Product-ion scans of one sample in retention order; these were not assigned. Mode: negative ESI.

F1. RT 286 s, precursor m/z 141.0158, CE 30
141.0193=1.000 / 98.9547=0.570 / 101.8796=0.488

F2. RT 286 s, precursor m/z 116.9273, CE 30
116.9273=1.000 / 99.9246=0.233 / 90.0084=0.007

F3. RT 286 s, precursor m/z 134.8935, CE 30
134.8935=1.000 / 99.9245=0.021

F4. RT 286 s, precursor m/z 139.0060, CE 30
96.9588=1.000 / 139.0057=0.340

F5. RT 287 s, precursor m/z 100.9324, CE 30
100.9324=1.000 / 90.1075=0.006

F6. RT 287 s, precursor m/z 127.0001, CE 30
98.2221=1.000 / 124.9698=0.989

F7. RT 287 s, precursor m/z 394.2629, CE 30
217.5516=1.000 / 112.1644=0.253 / 259.4853=0.235 / 74.6340=0.234
97.9143=0.221 / 254.9805=0.217 / 97.8133=0.211 / 136.6715=0.208
71.5986=0.199 / 115.0417=0.193

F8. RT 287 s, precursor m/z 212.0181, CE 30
148.1122=1.000 / 146.0966=0.427 / 141.0004=0.298 / 92.0493=0.277
136.0426=0.202 / 156.0117=0.196 / 134.0270=0.056

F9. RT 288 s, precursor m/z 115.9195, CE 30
115.9194=1.000 / 89.0132=0.806 / 99.9250=0.152

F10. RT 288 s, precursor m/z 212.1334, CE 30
148.1122=1.000 / 146.0965=0.425 / 141.0004=0.288 / 92.0493=0.286
156.0114=0.215 / 136.0425=0.196 / 212.1373=0.071 / 134.0270=0.060

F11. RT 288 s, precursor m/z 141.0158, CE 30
141.0185=1.000 / 88.9783=0.284 / 73.4501=0.258

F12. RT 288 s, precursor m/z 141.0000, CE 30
123.1590=1.000 / 112.3527=0.989 / 81.2335=0.957

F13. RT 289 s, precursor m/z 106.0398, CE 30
106.0399=1.000 / 95.7315=0.034

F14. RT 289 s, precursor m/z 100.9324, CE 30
100.9323=1.000 / 83.9017=0.018

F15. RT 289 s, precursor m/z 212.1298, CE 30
148.1122=1.000 / 146.0966=0.456 / 141.0005=0.312 / 92.0493=0.292
156.0114=0.209 / 136.0427=0.198

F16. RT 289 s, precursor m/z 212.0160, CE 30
148.1121=1.000 / 146.0966=0.436 / 92.0494=0.272 / 141.0004=0.270
136.0426=0.227 / 156.0115=0.195 / 134.0271=0.065

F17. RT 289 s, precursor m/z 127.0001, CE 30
82.5336=1.000 / 123.9418=0.861 / 99.4352=0.773

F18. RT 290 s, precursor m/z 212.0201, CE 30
148.1122=1.000 / 146.0965=0.462 / 141.0005=0.298 / 92.0493=0.278
136.0425=0.217 / 156.0116=0.203 / 134.0267=0.054

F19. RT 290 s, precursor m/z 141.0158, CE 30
141.0188=1.000 / 114.0079=0.301 / 134.7780=0.230

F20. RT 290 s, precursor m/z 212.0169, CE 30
148.1122=1.000 / 146.0965=0.443 / 92.0493=0.265 / 141.0005=0.261
136.0427=0.174 / 156.0115=0.174

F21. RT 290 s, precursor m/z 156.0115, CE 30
156.0116=1.000 / 92.0493=0.375 / 79.9798=0.015 / 78.9717=0.013

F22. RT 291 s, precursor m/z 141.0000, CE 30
141.0198=1.000 / 141.0446=0.799

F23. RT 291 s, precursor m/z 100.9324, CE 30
100.9324=1.000 / 95.0692=0.021 / 80.7405=0.018 / 88.8271=0.016

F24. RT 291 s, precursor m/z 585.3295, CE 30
159.0838=1.000

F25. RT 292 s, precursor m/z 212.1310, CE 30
148.1122=1.000 / 146.0965=0.477 / 141.0004=0.302 / 92.0492=0.267
136.0427=0.203 / 156.0115=0.177 / 134.0271=0.055

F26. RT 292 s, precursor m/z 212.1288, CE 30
148.1122=1.000 / 146.0965=0.432 / 141.0004=0.313 / 92.0493=0.304
136.0427=0.227 / 156.0116=0.194 / 134.0270=0.053

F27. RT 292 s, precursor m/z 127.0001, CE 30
86.3637=1.000 / 81.1690=0.974

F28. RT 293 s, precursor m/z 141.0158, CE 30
133.6142=1.000 / 126.0607=0.920 / 72.7755=0.860

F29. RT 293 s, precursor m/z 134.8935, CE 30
134.8936=1.000 / 93.8966=0.007

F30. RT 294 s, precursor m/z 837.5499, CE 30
837.5497=1.000 / 283.2644=0.966 / 255.2334=0.468 / 152.9948=0.354
241.0121=0.340 / 78.9578=0.274 / 419.2554=0.219 / 284.2685=0.159
750.5176=0.156 / 581.3127=0.082 / 96.9683=0.044 / 223.0012=0.041
297.0387=0.038 / 420.2593=0.037

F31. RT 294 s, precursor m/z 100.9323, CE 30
100.9324=1.000 / 99.9246=0.694

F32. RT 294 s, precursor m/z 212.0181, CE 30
148.1122=1.000 / 146.0966=0.450 / 141.0005=0.288 / 92.0493=0.267
136.0427=0.206 / 156.0113=0.192 / 134.0271=0.050

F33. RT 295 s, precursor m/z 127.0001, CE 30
118.2322=1.000 / 72.9873=0.952

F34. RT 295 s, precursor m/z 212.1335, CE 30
148.1122=1.000 / 146.0965=0.414 / 92.0494=0.284 / 141.0007=0.277
136.0427=0.210 / 156.0115=0.202 / 134.0270=0.052

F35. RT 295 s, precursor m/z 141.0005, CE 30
141.0195=1.000 / 141.0441=0.365

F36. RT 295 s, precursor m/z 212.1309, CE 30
148.1122=1.000 / 146.0965=0.431 / 141.0006=0.300 / 92.0493=0.279
136.0426=0.241 / 156.0117=0.204 / 134.0273=0.054

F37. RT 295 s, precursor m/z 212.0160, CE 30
148.1122=1.000 / 146.0965=0.423 / 92.0493=0.286 / 141.0004=0.286
156.0115=0.192 / 136.0424=0.180 / 134.0270=0.054

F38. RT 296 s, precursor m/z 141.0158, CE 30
141.0195=1.000 / 114.0097=0.504 / 105.0155=0.408

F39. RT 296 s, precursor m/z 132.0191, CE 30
77.0131=1.000 / 96.2685=0.197 / 78.2593=0.191

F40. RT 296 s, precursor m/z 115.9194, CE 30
89.0133=1.000 / 115.9196=0.339 / 108.5276=0.292

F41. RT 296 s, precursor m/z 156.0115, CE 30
156.0115=1.000 / 92.0493=0.390 / 79.9796=0.015 / 78.9721=0.013

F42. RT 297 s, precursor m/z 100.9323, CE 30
100.9323=1.000 / 84.3044=0.018

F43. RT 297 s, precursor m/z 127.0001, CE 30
76.1259=1.000 / 72.3797=0.875

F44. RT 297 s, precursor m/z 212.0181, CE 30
148.1122=1.000 / 146.0965=0.477 / 92.0494=0.326 / 141.0006=0.294
156.0115=0.235 / 136.0426=0.232 / 134.0273=0.061

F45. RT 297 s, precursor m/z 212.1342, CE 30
148.1122=1.000 / 146.0964=0.452 / 141.0005=0.277 / 92.0494=0.268
136.0427=0.216 / 156.0115=0.195 / 212.1347=0.058

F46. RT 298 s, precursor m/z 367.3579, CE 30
367.3583=1.000 / 304.2361=0.011 / 325.0059=0.007

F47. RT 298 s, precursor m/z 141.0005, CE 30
114.0090=1.000 / 83.0123=0.974 / 97.9269=0.972

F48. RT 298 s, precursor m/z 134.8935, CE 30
134.8936=1.000 / 121.0385=0.010 / 118.8988=0.009

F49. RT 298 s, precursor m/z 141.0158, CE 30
114.0088=1.000 / 77.9554=0.902 / 74.9607=0.804

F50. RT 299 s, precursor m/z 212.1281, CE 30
148.1122=1.000 / 146.0965=0.499 / 92.0493=0.297 / 141.0006=0.296
136.0427=0.229 / 156.0114=0.214

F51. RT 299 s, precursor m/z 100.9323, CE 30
100.9323=1.000 / 73.9959=0.018

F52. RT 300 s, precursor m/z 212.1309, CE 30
148.1122=1.000 / 146.0965=0.435 / 92.0493=0.315 / 141.0003=0.296
136.0427=0.228 / 156.0115=0.207 / 134.0268=0.063

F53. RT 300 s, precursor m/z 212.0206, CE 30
148.1122=1.000 / 146.0965=0.434 / 141.0004=0.300 / 92.0493=0.255
136.0427=0.222 / 156.0115=0.197

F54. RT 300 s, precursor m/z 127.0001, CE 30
71.7238=1.000 / 72.0823=0.969 / 86.5187=0.947

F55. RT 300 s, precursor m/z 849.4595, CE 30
849.4601=1.000 / 269.2487=0.314 / 78.9577=0.144 / 115.9196=0.110
758.4175=0.104 / 179.8921=0.099 / 196.8949=0.098 / 449.1404=0.094
116.9274=0.086 / 236.9266=0.075 / 180.8993=0.071 / 152.9951=0.064
172.9543=0.063 / 235.9179=0.051

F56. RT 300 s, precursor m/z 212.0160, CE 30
148.1122=1.000 / 146.0966=0.428 / 92.0493=0.292 / 141.0005=0.280
136.0426=0.225 / 156.0117=0.166 / 212.0150=0.067

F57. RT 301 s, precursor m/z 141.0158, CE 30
141.0185=1.000 / 79.1154=0.692 / 90.0239=0.652 / 80.3353=0.590

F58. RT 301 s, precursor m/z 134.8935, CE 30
134.8936=1.000 / 99.9246=0.012 / 116.8711=0.010

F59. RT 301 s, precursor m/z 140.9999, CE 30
88.1151=1.000

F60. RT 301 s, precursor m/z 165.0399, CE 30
149.0086=1.000 / 165.0400=0.295 / 74.9894=0.042

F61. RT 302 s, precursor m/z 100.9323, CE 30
100.9324=1.000 / 99.9246=0.814

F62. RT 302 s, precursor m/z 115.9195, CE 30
115.9195=1.000 / 89.0132=0.864 / 77.2464=0.144

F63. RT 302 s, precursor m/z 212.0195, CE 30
148.1122=1.000 / 146.0965=0.458 / 141.0005=0.323 / 92.0494=0.295
136.0426=0.248 / 156.0114=0.209 / 134.0269=0.060

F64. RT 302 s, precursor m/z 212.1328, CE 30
148.1121=1.000 / 146.0965=0.497 / 141.0003=0.310 / 92.0493=0.286
136.0426=0.212 / 156.0112=0.210

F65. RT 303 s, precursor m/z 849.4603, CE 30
849.4601=1.000 / 269.2490=0.556 / 78.9578=0.292 / 449.1400=0.200
115.9196=0.187 / 179.8914=0.182 / 758.4213=0.177 / 116.9273=0.175
196.8948=0.174 / 152.9947=0.120 / 236.9262=0.108 / 172.9537=0.091
180.8989=0.084 / 100.9327=0.077

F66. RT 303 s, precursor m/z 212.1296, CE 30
148.1122=1.000 / 146.0964=0.473 / 141.0005=0.288 / 92.0494=0.266
156.0116=0.199 / 136.0425=0.154

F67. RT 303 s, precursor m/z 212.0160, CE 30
148.1122=1.000 / 146.0964=0.436 / 141.0004=0.308 / 92.0493=0.305
156.0113=0.220 / 136.0427=0.181 / 134.0268=0.063

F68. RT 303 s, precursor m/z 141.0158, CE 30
141.0193=1.000 / 105.9298=0.566 / 104.5035=0.563

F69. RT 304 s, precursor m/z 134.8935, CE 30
134.8936=1.000 / 99.9246=0.013 / 105.0410=0.007 / 96.0317=0.007

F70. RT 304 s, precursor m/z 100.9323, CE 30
100.9323=1.000 / 99.9246=0.811

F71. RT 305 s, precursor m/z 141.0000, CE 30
114.0089=1.000 / 141.0025=0.688

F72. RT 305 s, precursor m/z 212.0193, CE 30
148.1122=1.000 / 146.0965=0.425 / 141.0004=0.311 / 92.0493=0.271
136.0426=0.189 / 156.0113=0.184 / 134.0266=0.067

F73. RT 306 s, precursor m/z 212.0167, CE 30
148.1121=1.000 / 146.0965=0.383 / 92.0493=0.301 / 141.0004=0.276
136.0426=0.188 / 156.0116=0.169

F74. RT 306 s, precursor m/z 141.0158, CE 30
141.0193=1.000 / 141.0436=0.699

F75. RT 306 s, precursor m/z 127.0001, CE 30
101.9199=1.000 / 114.0270=0.824 / 87.1243=0.809

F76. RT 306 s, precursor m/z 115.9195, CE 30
115.9196=1.000 / 89.0133=0.748

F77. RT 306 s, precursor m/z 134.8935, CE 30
134.8936=1.000 / 99.9246=0.025

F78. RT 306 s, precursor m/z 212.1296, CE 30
148.1122=1.000 / 146.0965=0.406 / 92.0494=0.309 / 141.0004=0.296
156.0114=0.216 / 136.0427=0.216

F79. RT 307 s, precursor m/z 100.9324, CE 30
100.9323=1.000 / 72.9725=0.006

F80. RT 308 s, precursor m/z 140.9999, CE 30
91.2195=1.000

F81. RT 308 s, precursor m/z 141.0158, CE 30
141.0197=1.000 / 114.0084=0.506 / 97.5220=0.448 / 98.6695=0.439
89.2484=0.423

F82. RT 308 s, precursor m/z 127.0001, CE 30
71.2953=1.000 / 88.9775=0.765 / 89.3643=0.738

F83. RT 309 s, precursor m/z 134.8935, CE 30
134.8936=1.000 / 99.9245=0.024

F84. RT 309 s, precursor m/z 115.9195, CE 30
115.9192=1.000 / 89.0131=0.798 / 99.9244=0.160

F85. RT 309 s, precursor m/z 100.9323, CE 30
100.9324=1.000 / 99.9246=0.790

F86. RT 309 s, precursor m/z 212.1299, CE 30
148.1122=1.000 / 146.0966=0.420 / 141.0004=0.300 / 92.0493=0.273
136.0428=0.226 / 156.0116=0.226 / 134.0270=0.054

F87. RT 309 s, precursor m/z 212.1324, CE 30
148.1122=1.000 / 146.0965=0.454 / 141.0004=0.302 / 92.0493=0.282
136.0427=0.224 / 156.0116=0.201 / 134.0269=0.057

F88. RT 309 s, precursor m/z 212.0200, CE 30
148.1122=1.000 / 146.0966=0.427 / 141.0004=0.315 / 92.0493=0.287
136.0426=0.254 / 156.0114=0.215 / 134.0270=0.059

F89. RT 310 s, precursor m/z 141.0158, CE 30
141.0194=1.000 / 81.7828=0.652 / 119.7682=0.585

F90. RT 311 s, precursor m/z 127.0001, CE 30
105.9197=1.000 / 125.1040=0.973 / 70.9245=0.961 / 79.8828=0.916
107.1241=0.912 / 104.9906=0.911 / 122.1084=0.902 / 112.9537=0.862
85.0607=0.825 / 106.0656=0.814 / 93.9876=0.784 / 123.0518=0.774

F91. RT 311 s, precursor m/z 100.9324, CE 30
100.9324=1.000 / 99.9246=0.713

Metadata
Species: Homo sapiens
Acquired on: Thermo Q Exactive HF hybrid Orbitrap
Sample: treatment: fatty acid supplementation; time: 12 days; mass range: lowmz; method: reversed phase C18, negative mode; genotype: wild type; material: iPSC-derived cardiomyocytes
Project: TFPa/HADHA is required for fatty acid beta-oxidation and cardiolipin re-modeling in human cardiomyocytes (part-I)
